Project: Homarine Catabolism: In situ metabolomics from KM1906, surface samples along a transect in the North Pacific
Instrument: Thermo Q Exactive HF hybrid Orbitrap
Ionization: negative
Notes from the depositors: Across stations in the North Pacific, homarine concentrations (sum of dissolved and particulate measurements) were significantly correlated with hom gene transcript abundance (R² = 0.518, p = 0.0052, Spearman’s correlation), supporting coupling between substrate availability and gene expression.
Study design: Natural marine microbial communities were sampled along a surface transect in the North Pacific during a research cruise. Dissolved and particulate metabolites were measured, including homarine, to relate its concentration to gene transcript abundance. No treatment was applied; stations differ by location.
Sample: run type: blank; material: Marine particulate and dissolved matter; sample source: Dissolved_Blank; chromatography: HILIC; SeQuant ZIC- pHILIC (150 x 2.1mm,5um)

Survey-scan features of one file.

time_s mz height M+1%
1165 66.009 3.5e5 -
1165 90.009 2.3e5 -
1165 94.004 1.3e5 -
1165 100.003 8.0e4 -
1165 137.046 6.3e4 -
1165 360.889 4.1e4 -
1166 108.019 3.4e5 -
1166 107.043 3.3e5 -
1166 138.066 3.0e5 -
1166 82.040 2.9e5 -
1166 99.019 2.6e5 -
1166 93.008 2.6e5 -
1166 177.078 2.5e5 -
1166 186.078 2.5e5 -
1166 152.046 2.5e5 -
1166 149.046 2.5e5 -
1166 189.078 2.3e5 -
1166 133.040 2.2e5 -
1166 134.071 2.0e5 -
1166 164.046 1.8e5 -
1166 166.061 1.8e5 -
1166 172.062 1.7e5 -
1166 76.987 1.6e5 -
1166 216.089 1.5e5 -
1166 108.056 1.5e5 -
1166 190.073 1.5e5 -
1166 191.093 1.2e5 -
1166 179.057 1.2e5 -
1166 228.089 1.0e5 -
1166 191.057 1.0e5 -
1166 176.046 1.0e5 -
1166 165.077 9.6e4 -
1166 161.082 9.6e4 -
1166 72.008 9.2e4 -
1166 151.062 9.0e4 -
1166 204.088 8.7e4 -
1166 203.093 8.7e4 -
1166 132.019 8.6e4 -
1166 159.030 8.6e4 -
1166 107.037 7.4e4 -
1166 135.067 7.0e4 -
1166 119.060 5.4e4 -
1166 112.039 5.3e4 -
1167 61.036 7.2e4 -
1168 212.241 1.2e5 -
1168 436.859 6.5e4 -
1168 174.946 5.9e4 -
1168 249.150 5.4e4 -
1168 220.936 7.4e4 -
1169 216.921 6.4e4 -
1170 128.034 5.8e4 -
1171 212.134 1.1e5 -
1171 256.236 7.2e4 -
1171 206.950 5.8e4 -
1172 88.003 7.9e4 -
1172 113.060 6.8e4 -
1172 150.937 6.6e4 -
1173 76.987 1.6e5 -
1173 292.892 1.2e5 -
1173 77.968 7.2e4 -
1173 170.027 5.4e4 -
1175 65.997 2.9e5 -
1175 108.019 2.8e5 -
1175 69.008 1.7e5 -
1175 76.003 1.5e5 -
1175 154.061 7.7e4 -
1175 135.067 7.5e4 -
1175 72.008 7.4e4 -
1175 246.930 6.3e4 -
1175 380.863 6.2e4 -
1175 168.077 5.5e4 -
1175 174.067 5.5e4 -
1177 235.121 6.4e4 -
1177 322.886 6.1e4 -
1177 115.003 5.9e4 -
1177 96.987 5.9e4 -
1178 174.961 6.0e4 -
1178 122.071 4.4e4 -
1180 123.998 3.8e4 -
1181 234.921 6.5e4 -
1182 172.062 1.5e5 -
1182 142.040 1.0e5 -
1182 199.170 8.4e4 -
1182 159.030 6.5e4 -
1182 92.032 6.3e4 -
1182 256.236 5.4e4 -
1182 135.019 5.3e4 -
1182 311.902 4.8e4 -
1182 297.917 4.2e4 -
1182 132.019 3.9e4 -
1183 157.086 6.0e4 -
1184 174.078 7.6e4 -
1184 115.003 5.6e4 -
1184 158.035 4.5e4 -
1185 96.968 2.2e5 -
1186 61.036 8.8e4 -
1186 61.037 6.9e4 -
1187 199.062 7.3e4 -
1187 283.629 7.0e4 -
1187 235.121 5.9e4 -
1187 158.016 5.2e4 -
1188 198.078 1.4e5 -
1188 94.029 1.2e5 -
1188 212.131 1.2e5 -
1188 224.915 8.1e4 -
1188 93.019 5.0e4 -
1188 68.024 4.2e4 -
1189 196.935 9.1e4 -
1189 140.977 5.6e4 -
1190 165.041 6.3e4 -
1190 63.961 6.2e4 -
1190 200.986 5.1e4 -
1191 146.035 1.7e5 -
1191 193.073 1.1e5 -
1191 183.067 9.0e4 -
1191 184.937 7.7e4 -
1191 158.072 5.4e4 -
1192 176.046 8.5e4 -
1192 237.124 5.8e4 -
1193 246.930 8.5e4 -
1193 150.937 7.3e4 -
1193 162.030 6.5e4 -
1193 228.050 4.8e4 -
1193 128.034 4.1e4 -
1194 132.019 7.8e4 -
1195 187.062 2.0e5 -
1195 203.093 9.6e4 -
1195 74.993 8.0e4 -
1195 200.057 7.2e4 -
1195 204.089 6.0e4 -
1196 175.062 3.4e5 -
1196 159.067 3.3e5 -
1196 90.009 3.2e5 -
1196 162.066 3.1e5 -
1196 121.040 2.6e5 -
1196 147.067 2.5e5 -
1196 202.073 2.3e5 -
1196 149.046 2.3e5 -
1196 144.056 2.2e5 -
1196 173.046 2.0e5 -
1196 137.035 2.0e5 -
1196 173.083 2.0e5 -
1196 116.024 1.9e5 -
1196 160.051 1.8e5 -
1196 161.046 1.7e5 -
1196 146.071 1.7e5 -
1196 133.040 1.6e5 -
1196 212.876 1.6e5 -
1196 178.061 1.3e5 -
1196 228.089 1.3e5 -
1196 120.019 1.2e5 -
1196 174.067 1.2e5 -
1196 89.013 1.1e5 -
1196 201.078 1.1e5 -
1196 227.025 1.1e5 -
1196 210.078 1.0e5 -
1196 165.077 1.0e5 -
1196 179.057 1.0e5 -
1196 151.050 1.0e5 -
1196 185.083 1.0e5 -
1196 188.057 9.8e4 -
1196 200.094 9.5e4 -
1196 158.046 9.3e4 -
1196 164.082 9.1e4 -
1196 161.082 9.1e4 -
1196 205.073 8.7e4 -
1196 191.093 8.7e4 -
1196 110.024 8.7e4 -
1196 119.060 8.3e4 -
1196 160.062 8.2e4 -
1196 135.019 7.6e4 -
1196 406.902 7.0e4 -
1196 322.886 7.0e4 -
1196 117.045 6.3e4 -
1196 109.941 6.2e4 -
1196 243.100 5.7e4 -
1196 126.030 4.3e4 -
1196 108.019 2.9e5 -
1196 112.998 7.9e4 -
1196 174.078 7.1e4 -
1196 140.965 5.2e4 -
1196 101.034 4.1e4 -
1197 256.237 7.8e4 -
1198 215.068 7.1e4 -
1198 165.018 6.3e4 -
1198 261.150 4.3e4 -
1199 76.987 1.0e5 -
1199 96.987 6.0e4 -
1200 212.240 1.4e5 -
1200 212.017 1.4e5 -
1200 146.024 5.5e4 -
1200 135.067 5.4e4 -
1201 135.030 9.7e4 -
1201 76.003 8.2e4 -
1201 115.014 6.9e4 -
1201 244.905 6.7e4 -
1202 436.858 7.4e4 -
1202 228.050 7.3e4 -
1202 117.091 6.8e4 -
1202 170.027 5.7e4 -
1203 98.035 1.0e5 -
1203 184.062 7.4e4 -
1203 94.003 6.2e4 -
1203 328.924 4.8e4 -
1203 183.102 4.3e4 -
1204 61.001 2.5e5 -
1204 61.036 9.2e4 -
1205 157.011 9.9e4 -
1206 117.018 7.7e4 -
1206 249.149 6.3e4 -
1206 140.977 5.1e4 -
1208 212.131 1.2e5 -
1208 137.940 1.0e5 -
1208 256.236 5.8e4 -
1208 140.964 4.7e4 -
1209 141.030 5.7e4 -
1210 297.917 6.9e4 -
1211 215.082 6.7e4 -
1211 123.971 4.4e4 -
1211 260.874 8.1e4 -
1211 72.008 7.7e4 -
1211 72.992 6.7e4 -
1211 93.017 5.4e4 -
1211 146.096 5.1e4 -
1211 119.060 3.6e4 -
1212 165.040 6.8e4 -
1213 159.011 4.6e4 -
1214 188.057 6.1e4 -
1215 212.235 2.4e5 -
1215 300.904 1.1e5 -
1215 135.019 5.3e4 -
1215 174.946 5.0e4 -
1215 204.088 4.6e4 -
1216 211.911 2.9e5 -
1216 191.057 9.0e4 -
1216 108.056 8.4e4 -
1216 178.061 7.7e4 -
1216 246.929 6.3e4 -
1216 205.073 5.0e4 -
1217 237.124 7.0e4 -
1217 140.977 6.0e4 -
1217 203.057 3.4e4 -
1218 113.060 4.1e4 -
1220 164.082 9.2e4 -
1220 174.066 7.9e4 -
1220 200.986 6.7e4 -
1221 140.965 4.8e4 -
1222 135.030 7.3e4 -
1222 165.018 4.9e4 -
1223 233.924 1.1e5 -
1223 61.036 7.0e4 -
1223 154.061 5.4e4 -
1223 172.007 4.6e4 -
1224 216.921 7.6e4 -
1224 115.003 7.5e4 -
1224 184.937 7.2e4 -
1224 235.121 6.5e4 -
1224 174.961 6.4e4 -
1224 246.930 5.5e4 -
1225 193.073 1.0e5 -
1225 188.057 5.7e4 -
1225 414.876 4.7e4 -
1225 76.987 8.7e4 -
1225 179.057 7.3e4 -
1225 203.093 7.3e4 -
1225 191.093 6.0e4 -
1225 104.024 5.8e4 -
1225 132.019 5.4e4 -
1225 92.032 4.9e4 -
1225 183.067 4.5e4 -
1226 211.912 2.8e5 -
1226 234.921 7.4e4 -
1226 314.886 7.3e4 -
1226 420.855 7.0e4 -
1226 76.003 6.4e4 -
1226 100.003 4.8e4 -
1227 398.873 8.6e4 -
1227 322.886 8.3e4 -
1227 89.013 7.3e4 -
1227 103.039 5.5e4 -
1228 310.902 2.4e5 -
1228 109.941 7.6e4 -
1228 128.034 5.2e4 -
1228 146.054 5.0e4 -
1228 200.093 4.6e4 -
1230 141.030 6.9e4 -
1230 310.878 5.2e4 -
1231 313.931 1.0e5 -
1231 224.915 7.3e4 -
1231 150.937 6.7e4 -
1231 113.060 6.3e4 -
1231 159.011 5.6e4 -
1232 157.011 1.0e5 -
1233 199.170 9.7e4 -
1233 61.009 5.7e4 -
1234 196.935 6.6e4 -
1234 135.067 5.2e4 -
1234 104.024 4.7e4 -
1235 135.944 2.3e5 -
1236 276.932 8.6e4 -
1236 235.121 6.4e4 -
1236 458.839 6.0e4 -
1236 108.039 5.5e4 -
1236 272.922 4.4e4 -
1237 146.071 1.4e5 -
1237 174.066 1.1e5 -
1237 205.073 1.0e5 -
1237 89.013 7.3e4 -
1237 119.060 7.1e4 -
1237 63.961 5.7e4 -
1237 176.046 4.7e4 -
1237 100.003 4.4e4 -
1238 146.097 7.3e4 -
1238 135.035 7.4e4 -
1238 140.965 6.0e4 -
1239 112.998 7.6e4 -
1239 93.018 5.1e4 -
1240 212.132 1.4e5 -
1240 244.906 8.8e4 -
1241 143.070 8.3e4 -
1241 113.023 5.0e4 -
1242 117.055 4.5e4 -
1242 204.088 4.2e4 -
1243 237.124 6.0e4 -
1243 123.926 4.3e4 -
1244 297.918 5.3e4 -
1245 66.009 2.6e5 -
1245 111.019 2.1e5 -
1245 166.061 1.7e5 -
1245 110.024 1.1e5 -
1245 100.003 6.9e4 -
1245 162.078 6.9e4 -
1245 118.941 6.9e4 -
1245 115.014 6.6e4 -
1245 108.039 5.2e4 -
1245 184.062 5.1e4 -
1246 420.855 9.1e4 -
1246 178.061 7.9e4 -
1246 216.921 5.4e4 -
1247 134.972 2.4e5 -
1248 104.024 6.5e4 -
1248 160.062 6.4e4 -
1248 132.019 6.2e4 -
1248 140.965 5.7e4 -
1249 276.932 7.9e4 -
1249 158.016 5.8e4 -
1250 76.987 8.9e4 -
1250 98.035 8.0e4 -
1250 157.086 6.1e4 -
1250 78.966 5.4e4 -
1251 227.024 9.6e4 -
1251 313.931 8.8e4 -
1251 96.987 5.2e4 -
1252 322.886 5.3e4 -
1252 161.082 8.1e4 -
1252 164.082 7.8e4 -
1252 87.019 7.7e4 -
1252 360.889 6.5e4 -
1253 211.912 2.8e5 -
1253 225.089 7.5e4 -
1253 272.883 5.7e4 -
1253 370.869 5.4e4 -
1253 310.878 4.8e4 -
1253 146.024 4.1e4 -
1255 212.240 1.5e5 -
1255 155.909 3.9e4 -
1257 234.921 6.4e4 -
1258 235.121 5.2e4 -
1260 244.906 7.1e4 -
1260 237.124 5.1e4 -
1261 93.019 7.6e4 -
1261 110.024 7.3e4 -
1261 141.030 6.6e4 -
1261 165.041 6.2e4 -
1261 123.903 4.5e4 -
1261 77.968 4.1e4 -
1262 212.133 1.3e5 -
1262 195.906 7.9e4 -
1262 216.921 6.6e4 -
1262 135.035 6.3e4 -
1263 212.235 1.9e5 -
1263 142.040 8.9e4 -
1263 174.946 6.2e4 -
1263 113.023 5.1e4 -
1264 90.009 2.3e5 -
1264 93.008 2.1e5 -
1264 149.046 2.1e5 -
1264 133.040 2.1e5 -
1264 119.024 1.6e5 -
1264 198.078 1.5e5 -
1264 190.073 1.3e5 -
1264 205.073 1.2e5 -
1264 184.062 9.1e4 -
1264 188.057 8.6e4 -
1264 176.057 8.5e4 -
1264 129.030 8.4e4 -
1264 200.094 8.2e4 -
1264 135.067 8.1e4 -
1264 160.062 7.0e4 -
1264 137.046 6.4e4 -
